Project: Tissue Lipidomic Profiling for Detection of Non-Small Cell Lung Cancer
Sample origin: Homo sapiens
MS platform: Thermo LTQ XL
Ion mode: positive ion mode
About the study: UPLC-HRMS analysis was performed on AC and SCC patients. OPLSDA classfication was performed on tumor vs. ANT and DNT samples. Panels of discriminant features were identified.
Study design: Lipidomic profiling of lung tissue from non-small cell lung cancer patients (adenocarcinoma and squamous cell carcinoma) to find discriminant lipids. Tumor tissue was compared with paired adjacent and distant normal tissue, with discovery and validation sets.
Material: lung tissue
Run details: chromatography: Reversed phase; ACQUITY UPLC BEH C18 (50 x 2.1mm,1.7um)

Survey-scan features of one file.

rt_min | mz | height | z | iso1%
14.82 | 229.2274 | 6.0e5 | - | -
14.82 | 871.6772 | 5.8e5 | - | -
14.82 | 621.4876 | 4.9e5 | - | -
14.82 | 429.4052 | 4.0e5 | - | -
14.84 | 967.8195 | 4.9e6 | 1 | 80
14.84 | 840.7110 | 2.3e6 | - | -
14.84 | 821.6623 | 1.8e6 | 1 | 53
14.84 | 866.7770 | 8.7e5 | - | -
14.84 | 757.6480 | 8.0e5 | - | -
14.84 | 742.5349 | 7.2e5 | - | -
14.84 | 745.5921 | 7.0e5 | - | -
14.87 | 891.7837 | 2.9e6 | - | -
14.87 | 443.4206 | 2.1e6 | 1 | 37
14.87 | 973.7239 | 1.9e6 | 1 | 74
14.87 | 650.6789 | 1.0e6 | - | -
14.87 | 740.7116 | 8.7e5 | - | -
14.87 | 993.8344 | 7.1e5 | - | -
14.87 | 107.6396 | 6.8e5 | - | -
14.89 | 406.3289 | 7.7e6 | 1 | 21
14.89 | 597.4874 | 5.0e6 | 1 | 50
14.89 | 994.7842 | 4.2e6 | 1 | 60
14.89 | 916.7940 | 2.8e6 | 1 | 68
14.89 | 1172.8977 | 1.8e6 | 1 | 95
14.89 | 130.1590 | 1.6e6 | - | -
14.89 | 1010.8122 | 1.2e6 | - | -
14.89 | 124.0871 | 1.0e6 | - | -
14.89 | 118.0653 | 5.8e5 | - | -
14.89 | 428.3846 | 5.8e5 | - | -
14.91 | 442.4000 | 5.8e6 | 1 | 25
14.91 | 907.7272 | 4.7e6 | - | -
14.91 | 948.7801 | 2.9e6 | 1 | 72
14.91 | 873.6932 | 2.4e6 | 1 | 37
14.91 | 864.7634 | 2.3e6 | 1 | 46
14.91 | 847.6783 | 2.0e6 | 1 | 54
14.91 | 889.6669 | 1.6e6 | 1 | 53
14.91 | 481.3312 | 1.5e6 | - | -
14.91 | 145.1011 | 1.3e6 | - | -
14.91 | 341.3199 | 1.2e6 | - | -
14.91 | 191.1793 | 1.2e6 | - | -
14.91 | 845.6795 | 1.2e6 | - | -
14.91 | 613.5707 | 1.2e6 | - | -
14.91 | 133.1012 | 1.2e6 | - | -
14.91 | 191.0701 | 1.2e6 | - | -
14.91 | 109.1015 | 1.1e6 | - | -
14.91 | 147.1167 | 1.1e6 | - | -
14.91 | 102.4147 | 9.4e5 | - | -
14.91 | 833.6755 | 9.1e5 | - | -
14.91 | 205.1951 | 8.8e5 | - | -
14.91 | 495.3468 | 8.6e5 | - | -
14.91 | 427.2842 | 8.0e5 | - | -
14.91 | 722.5280 | 7.9e5 | - | -
14.91 | 285.2575 | 7.9e5 | - | -
14.91 | 657.4874 | 7.7e5 | - | -
14.91 | 614.5733 | 7.7e5 | - | -
14.91 | 752.6750 | 7.3e5 | - | -
14.91 | 159.1167 | 6.6e5 | - | -
14.91 | 123.1169 | 4.9e5 | - | -
14.93 | 603.4404 | 6.8e6 | 1 | 40
14.93 | 467.3154 | 6.3e6 | 1 | 38
14.93 | 535.3778 | 6.0e6 | 1 | 39
14.93 | 713.5495 | 5.5e6 | 1 | 51
14.93 | 908.7441 | 5.4e6 | 1 | 64
14.93 | 781.6125 | 5.1e6 | 1 | 65
14.93 | 671.5025 | 5.0e6 | 1 | 66
14.93 | 399.2527 | 4.6e6 | 1 | 27
14.93 | 645.4874 | 4.6e6 | 1 | 39
14.93 | 577.4249 | 4.3e6 | 1 | 45
14.93 | 523.3780 | 4.1e6 | 1 | 34
14.93 | 509.3625 | 3.9e6 | 1 | 37
14.93 | 455.3154 | 3.8e6 | 1 | 29
14.93 | 441.2996 | 3.8e6 | 1 | 30
14.93 | 182.0573 | 3.7e6 | - | -
14.93 | 237.1119 | 3.6e6 | - | -
14.93 | 591.4404 | 3.3e6 | 1 | 59
14.93 | 327.3043 | 2.9e6 | - | -
14.93 | 659.5026 | 2.8e6 | 1 | 56
14.93 | 727.5652 | 2.8e6 | 1 | 54
14.93 | 984.7598 | 2.6e6 | 1 | 75
14.93 | 154.0623 | 2.4e6 | - | -
14.93 | 739.5659 | 2.4e6 | 1 | 68
14.93 | 373.2370 | 2.4e6 | 1 | 37
14.93 | 387.2525 | 2.3e6 | 1 | 37
14.93 | 331.1901 | 2.1e6 | - | -
14.93 | 259.2418 | 1.9e6 | - | -
14.93 | 177.1636 | 1.8e6 | - | -
14.93 | 367.3356 | 1.8e6 | - | -
14.93 | 886.7509 | 1.7e6 | 1 | 57
14.93 | 366.1085 | 1.7e6 | - | -
14.93 | 149.1324 | 1.7e6 | - | -
14.93 | 507.3469 | 1.6e6 | - | -
14.93 | 217.1949 | 1.6e6 | - | -
14.93 | 270.3153 | 1.6e6 | - | -
14.93 | 767.5970 | 1.6e6 | - | -
14.93 | 263.1275 | 1.5e6 | - | -
14.93 | 163.1480 | 1.5e6 | - | -
14.93 | 643.4719 | 1.4e6 | - | -
14.93 | 135.1167 | 1.4e6 | - | -
14.93 | 220.1762 | 1.4e6 | - | -
14.93 | 319.1902 | 1.4e6 | - | -
14.93 | 409.3827 | 1.3e6 | - | -
14.93 | 203.1793 | 1.3e6 | - | -
14.93 | 631.4719 | 1.3e6 | - | -
14.93 | 273.2573 | 1.3e6 | - | -
14.93 | 463.4296 | 1.3e6 | - | -
14.93 | 667.6173 | 1.3e6 | - | -
14.93 | 231.2105 | 1.2e6 | - | -
14.93 | 251.1276 | 1.2e6 | - | -
14.93 | 617.4562 | 1.2e6 | - | -
14.93 | 807.6287 | 1.1e6 | - | -
14.93 | 545.5081 | 1.1e6 | - | -
14.93 | 313.2888 | 1.1e6 | - | -
14.93 | 169.0858 | 1.1e6 | - | -
14.93 | 563.4096 | 1.0e6 | - | -
14.93 | 139.0389 | 1.0e6 | - | -
14.93 | 223.0964 | 9.9e5 | - | -
14.93 | 128.0621 | 9.6e5 | - | -
14.93 | 299.2733 | 9.3e5 | - | -
14.93 | 381.3514 | 9.3e5 | - | -
14.93 | 189.1637 | 9.2e5 | - | -
14.93 | 543.4923 | 9.1e5 | - | -
14.93 | 161.1324 | 8.9e5 | - | -
14.93 | 220.4271 | 8.6e5 | - | -
14.93 | 794.5618 | 8.3e5 | - | -
14.93 | 209.0808 | 8.2e5 | - | -
14.93 | 352.3208 | 8.1e5 | - | -
14.93 | 102.5261 | 8.0e5 | - | -
14.93 | 339.3047 | 7.7e5 | - | -
14.93 | 521.3626 | 7.5e5 | - | -
14.93 | 219.1015 | 7.1e5 | - | -
14.93 | 784.6210 | 7.0e5 | - | -
14.93 | 1095.9434 | 5.0e5 | - | -
14.95 | 915.6829 | 4.3e6 | 1 | 54
14.95 | 452.3214 | 4.0e6 | 1 | 29
14.95 | 395.3670 | 3.2e6 | - | -
14.95 | 681.6940 | 2.4e6 | - | -
14.95 | 936.7983 | 2.0e6 | 1 | 72
14.95 | 575.4092 | 1.7e6 | - | -
14.95 | 245.2261 | 1.7e6 | - | -
14.95 | 205.0858 | 1.5e6 | - | -
14.95 | 994.3287 | 1.4e6 | 1 | 62
14.95 | 1081.8899 | 1.3e6 | - | -
14.95 | 151.0753 | 1.3e6 | - | -
14.95 | 477.4456 | 1.2e6 | - | -
14.95 | 271.2418 | 1.1e6 | - | -
14.95 | 181.0858 | 9.5e5 | - | -
14.95 | 172.2058 | 9.0e5 | - | -
14.95 | 877.7273 | 6.8e5 | - | -
14.95 | 531.4928 | 6.8e5 | - | -
14.97 | 897.7609 | 4.2e6 | 1 | 29
14.97 | 842.6923 | 4.0e6 | - | -
14.97 | 1041.8971 | 2.8e6 | 1 | 70
14.97 | 949.7260 | 1.7e6 | - | -
14.97 | 999.8036 | 1.7e6 | - | -
14.97 | 649.5189 | 1.1e6 | - | -
14.97 | 104.9724 | 9.8e5 | - | -
14.97 | 598.5920 | 9.0e5 | - | -
14.97 | 173.1324 | 7.6e5 | - | -
14.97 | 682.4865 | 5.2e5 | - | -
14.97 | 103.0951 | 5.0e5 | - | -
14.99 | 1023.8877 | 4.9e6 | 1 | 74
14.99 | 1128.3154 | 4.0e6 | 1 | 94
14.99 | 935.7802 | 2.2e6 | - | -
14.99 | 860.7386 | 1.7e6 | - | -
14.99 | 802.7633 | 1.4e6 | 1 | 56
14.99 | 619.6212 | 8.7e5 | - | -
14.99 | 609.5394 | 7.7e5 | - | -
14.99 | 920.8194 | 7.1e5 | - | -
15.01 | 579.5346 | 5.9e6 | 1 | 48
15.01 | 1058.8353 | 5.5e6 | 1 | 75
15.01 | 1006.8049 | 1.8e6 | 1 | 67
15.01 | 1020.7991 | 1.5e6 | 1 | 84
15.01 | 724.7167 | 1.3e6 | 1 | 60
15.01 | 778.6908 | 1.2e6 | 1 | 60
15.01 | 692.6903 | 8.8e5 | - | -
15.01 | 1011.8146 | 8.7e5 | - | -
15.01 | 105.0845 | 8.5e5 | - | -
15.01 | 815.7796 | 7.9e5 | - | -
15.01 | 704.6912 | 6.5e5 | - | -
15.01 | 677.6625 | 6.4e5 | - | -
15.03 | 361.2735 | 9.0e5 | - | -
15.03 | 1136.8664 | 8.7e5 | - | -
15.03 | 158.1538 | 7.0e5 | - | -
15.03 | 665.5823 | 5.6e5 | - | -
15.03 | 102.0824 | 5.3e5 | - | -
15.05 | 724.6805 | 1.1e6 | - | -
15.05 | 338.2769 | 7.6e5 | - | -
15.05 | 851.4830 | 7.1e5 | - | -
15.05 | 769.5568 | 6.6e5 | - | -
15.07 | 617.5132 | 3.4e6 | 1 | 41
15.07 | 902.7565 | 2.2e6 | 1 | 49
15.07 | 804.7068 | 1.3e6 | 1 | 63
15.07 | 694.6123 | 1.0e6 | - | -
15.07 | 521.5121 | 8.4e5 | - | -
15.07 | 149.8734 | 5.5e5 | - | -
15.07 | 283.2825 | 4.0e5 | - | -
15.09 | 740.6755 | 2.9e6 | 1 | 50
15.09 | 102.4174 | 1.0e6 | - | -
15.09 | 850.4983 | 9.1e5 | - | -
15.09 | 833.4711 | 7.8e5 | 1 | 46
15.09 | 928.7720 | 5.7e5 | - | -
